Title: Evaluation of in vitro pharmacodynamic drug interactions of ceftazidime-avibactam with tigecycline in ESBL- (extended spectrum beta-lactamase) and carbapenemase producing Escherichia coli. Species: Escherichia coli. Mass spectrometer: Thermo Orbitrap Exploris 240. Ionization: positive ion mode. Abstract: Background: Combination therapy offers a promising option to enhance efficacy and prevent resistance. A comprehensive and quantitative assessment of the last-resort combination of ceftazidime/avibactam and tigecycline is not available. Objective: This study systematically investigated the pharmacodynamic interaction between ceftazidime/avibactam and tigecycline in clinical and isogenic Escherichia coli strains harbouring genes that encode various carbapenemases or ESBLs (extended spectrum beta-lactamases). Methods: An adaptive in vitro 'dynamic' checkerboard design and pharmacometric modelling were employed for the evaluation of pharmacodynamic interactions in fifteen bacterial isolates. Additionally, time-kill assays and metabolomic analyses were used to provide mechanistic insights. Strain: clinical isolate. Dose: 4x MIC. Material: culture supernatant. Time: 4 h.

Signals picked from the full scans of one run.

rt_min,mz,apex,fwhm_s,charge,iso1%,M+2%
5.45,673.3523,2.8e6,7,1,40,16
5.45,421.1603,1.6e6,9,-,-,-
5.45,603.3703,8.0e5,7,-,-,-
5.45,430.2739,6.6e5,21,-,-,-
5.45,587.3755,6.3e5,16,-,-,-
5.47,92.1101,4.3e6,14,-,-,-
5.47,209.1031,2.9e6,26,-,-,-
5.47,197.1283,1.4e6,22,-,-,-
5.47,319.1992,1.2e6,9,-,-,-
5.47,295.1760,1.2e6,30,-,-,-
5.47,667.3684,1.1e6,9,1,37,-
5.47,228.4179,9.5e5,11,-,-,-
5.47,297.1555,8.6e5,7,-,-,-
5.48,116.0817,3.2e6,8,-,-,-
5.48,384.1585,1.7e6,8,1,27,-
5.48,677.4068,1.4e6,7,1,35,-
5.48,221.0919,1.4e6,9,-,-,-
5.50,164.0705,4.0e6,13,1,13,-
5.50,566.3212,2.1e6,8,1,34,-
5.50,612.3590,1.3e6,10,1,46,-
5.50,437.2367,1.2e6,10,-,-,-
5.52,233.1606,5.2e6,6,1,9,-
5.52,634.3436,1.5e6,12,1,26,-
5.52,156.0420,1.5e6,28,-,-,-
5.52,226.1467,1.1e6,7,-,-,-
5.52,596.3757,7.4e5,7,-,-,-
5.52,574.3438,7.4e5,10,-,-,-
5.52,398.1687,6.8e5,9,-,-,-
5.55,585.3599,8.0e5,8,1,30,-
5.56,394.1970,2.2e6,7,1,23,-
5.56,490.1849,1.6e6,6,1,17,-
5.56,343.2337,1.3e6,11,-,-,-
5.56,640.4019,9.1e5,10,-,-,-
5.56,330.2020,9.1e5,8,-,-,-
5.58,209.1283,5.9e6,12,1,14,-
5.58,373.1602,1.9e6,18,1,17,-
5.58,227.1520,1.5e6,12,-,-,-
5.58,588.3021,1.1e6,7,1,34,-
5.58,159.0762,1.0e6,6,-,-,-
5.58,322.1758,7.8e5,7,1,31,-
5.59,511.2505,1.8e6,9,1,31,-
5.59,212.1392,1.7e6,10,-,-,-
5.59,575.3213,1.5e6,10,1,35,-
5.59,669.3595,9.5e5,6,1,40,-
5.61,444.2125,6.7e6,7,1,25,-
5.61,226.1471,1.0e6,6,-,-,-
5.61,467.2608,6.6e5,6,-,-,-
5.62,596.3392,2.1e6,11,1,38,-
5.62,417.2127,6.3e5,9,-,-,-
5.64,589.3221,1.1e6,6,-,-,-
5.64,521.2599,8.5e5,7,1,33,-
5.65,344.1925,1.1e6,7,1,21,-
5.67,182.0810,1.1e6,9,-,-,-
5.67,408.2124,1.0e6,10,1,20,-
5.67,644.3312,7.7e5,7,1,40,-
5.70,118.0887,1.9e6,7,-,-,-
5.70,118.0684,6.1e5,12,-,-,-
5.72,452.2499,4.3e6,7,1,23,-
5.73,227.1024,5.3e6,15,1,10,-
5.73,488.3185,2.4e6,7,1,20,-
5.73,255.1582,9.7e5,7,-,-,-
5.75,378.2020,3.3e6,31,1,28,-
5.75,358.1606,1.2e6,14,1,22,-
5.75,454.2655,9.8e5,9,1,22,-
5.78,377.1848,1.0e6,7,-,-,-
5.78,84.0806,7.6e5,27,-,-,-
5.79,70.0650,7.9e6,9,1,4,-
5.79,132.0653,1.9e6,76,-,-,-
5.81,546.3490,4.5e6,15,1,27,-
5.81,314.2183,3.9e6,9,1,15,-
5.81,431.2971,2.7e6,8,1,19,-
5.81,577.2970,1.5e6,10,1,47,-
5.81,74.0598,1.2e6,5,-,-,-
5.82,215.1333,6.3e6,8,-,-,-
5.84,237.1233,6.0e6,9,1,17,-
5.84,70.0637,4.9e6,9,-,-,-
5.84,441.2339,2.5e6,17,1,27,-
5.84,329.1339,1.8e6,14,-,-,-
5.84,356.1579,1.4e6,7,-,-,-
5.84,228.4171,1.0e6,9,-,-,-
5.84,340.1840,9.7e5,7,-,-,-
5.86,169.1334,1.6e6,7,-,-,-
5.86,592.3332,1.2e6,9,1,30,-
5.86,543.2653,7.3e5,7,-,-,-
5.86,320.1635,7.1e5,7,-,-,-
5.87,216.1358,7.8e6,9,1,13,-
5.87,133.0316,2.5e6,6,-,-,-
5.87,588.3594,2.4e6,7,1,28,-
5.87,329.1492,1.6e6,11,-,-,-
5.87,403.2545,7.4e5,9,-,-,-
5.87,612.3787,6.2e5,10,-,-,-
5.89,374.2282,5.1e6,7,1,23,-
5.89,141.0657,2.6e6,8,-,-,-
5.89,447.2234,1.3e6,7,1,36,-
5.89,370.1736,7.4e5,14,-,-,-
5.89,256.1653,6.8e5,13,-,-,-
5.90,288.1914,1.8e6,8,1,15,-
5.90,502.3231,1.4e6,7,1,23,-
5.90,348.2026,1.1e6,7,-,-,-
5.90,74.0599,1.1e6,6,-,-,-
5.90,603.3702,9.4e5,7,-,-,-
5.90,512.2708,6.9e5,6,-,-,-
5.92,574.3438,2.0e6,8,1,33,-
5.92,500.2234,1.6e6,7,-,-,-
5.92,182.0810,1.5e6,11,-,-,-
5.93,500.3073,2.6e6,7,1,29,-
5.93,566.3175,1.6e6,6,1,32,-
5.93,611.3751,1.1e6,10,-,-,-
5.93,136.0756,9.5e5,6,-,-,-
5.95,488.3072,4.5e6,6,1,23,-
5.95,495.2808,2.9e6,6,1,33,-
5.95,76.0755,2.5e6,9,-,-,-
5.95,429.2703,2.2e6,11,-,-,-
5.95,302.1496,1.9e6,7,-,-,-
5.95,559.3442,1.2e6,4,-,-,-
5.95,352.1864,1.0e6,7,-,-,-
5.95,617.3858,9.4e5,8,1,24,-
5.95,273.1555,9.1e5,16,-,-,-
5.95,554.3175,6.5e5,5,-,-,-
5.95,561.2914,6.2e5,5,-,-,-
5.96,131.1177,7.0e6,7,1,7,-
5.96,274.1759,3.2e6,7,1,12,-
5.96,397.2442,3.0e6,12,1,20,-
5.96,472.2845,1.7e6,20,-,-,-
5.96,144.1018,1.3e6,8,-,-,-
5.96,630.3157,1.3e6,7,1,34,-
5.96,157.0969,1.1e6,15,-,-,-
5.96,497.2599,1.0e6,7,1,29,-
5.96,217.0970,7.5e5,7,-,-,-
5.96,312.1318,7.3e5,6,-,-,-
5.96,431.2495,7.1e5,6,-,-,-
5.96,354.1995,6.7e5,10,-,-,-
5.96,427.2547,6.1e5,11,-,-,-
5.98,357.2129,4.6e6,8,1,19,-
5.98,114.0912,1.1e6,9,-,-,-
5.98,61.0105,1.1e6,5,-,-,-
6.00,90.0548,3.2e6,10,-,-,-
6.00,213.1598,7.1e5,11,-,-,-
6.01,578.3212,3.4e6,7,1,26,-
6.01,543.3129,1.6e6,9,1,30,-
6.01,643.3473,1.1e6,7,1,46,-
6.01,681.3842,1.1e6,7,-,-,-
6.01,603.3161,9.0e5,7,1,35,-
6.01,344.1450,8.3e5,8,-,-,-
6.01,606.3161,7.1e5,7,1,44,-
6.01,706.3795,6.4e5,6,-,-,-
6.01,379.1948,6.3e5,7,-,-,-
6.03,201.1232,7.3e6,8,1,11,-
6.03,173.1283,5.9e6,9,1,9,-
6.03,699.3403,5.8e6,7,1,32,8
6.03,471.2922,2.4e6,7,1,21,-
6.03,248.1105,1.7e6,7,-,-,-
6.03,358.1606,1.6e6,9,1,19,-
6.03,248.1075,1.6e6,6,-,-,-
6.03,376.1535,1.1e6,7,-,-,-
6.03,355.1609,1.1e6,8,-,-,-
6.03,61.7781,7.0e5,7,-,-,-
6.04,156.0720,6.6e6,7,-,-,-
6.04,150.0607,4.5e6,4,1,13,10
6.04,721.3223,2.3e6,7,1,49,-
6.06,138.0547,1.7e6,9,-,-,-
6.06,737.2965,7.7e5,7,1,33,-
6.06,72.0794,6.2e5,23,-,-,-
6.07,552.2514,7.6e6,6,1,21,12
6.07,372.1560,5.4e6,10,-,-,-
6.07,655.3141,4.0e6,5,1,29,-
6.07,511.2869,3.5e6,11,1,36,-
6.07,532.2792,2.7e6,7,1,26,-
6.07,677.2960,1.7e6,6,1,28,-
6.07,628.3000,1.2e6,7,1,22,-
6.07,129.1021,1.2e6,6,-,-,-
6.07,611.2880,1.0e6,5,-,-,-
6.07,693.2697,7.9e5,4,-,-,-
6.07,445.2653,7.6e5,7,-,-,-
6.07,709.3787,6.4e5,9,-,-,-
6.09,520.2793,5.9e6,7,1,25,-
6.09,471.2808,5.7e6,20,-,-,-
6.09,344.1037,4.5e6,6,1,15,8
6.09,378.2020,4.3e6,8,1,24,-
6.09,61.0105,2.8e6,7,-,-,-
6.09,150.0540,2.3e6,7,-,-,-
6.09,328.1298,2.2e6,6,-,-,-
6.09,575.3215,1.9e6,8,1,27,-
6.09,667.3768,1.6e6,7,1,41,-
6.09,657.3245,1.4e6,7,-,-,-
6.09,531.2951,1.4e6,4,-,-,-
6.09,74.0599,1.2e6,20,-,-,-
6.09,151.0552,1.2e6,12,-,-,-
6.09,87.0261,1.0e6,12,-,-,-
6.09,302.2070,8.3e5,11,-,-,-
6.09,150.0326,8.2e5,6,-,-,-
6.09,483.2920,6.8e5,16,-,-,-
6.09,549.2426,6.4e5,8,-,-,-
6.09,594.3120,6.1e5,9,-,-,-
6.11,591.3162,8.0e6,6,1,31,-
6.11,330.2020,4.7e6,7,1,16,-
6.11,151.0575,2.7e6,12,-,-,-
6.11,286.1649,1.8e6,4,-,-,-
6.11,613.2981,1.5e6,4,-,-,-
6.11,316.1975,1.4e6,8,-,-,-
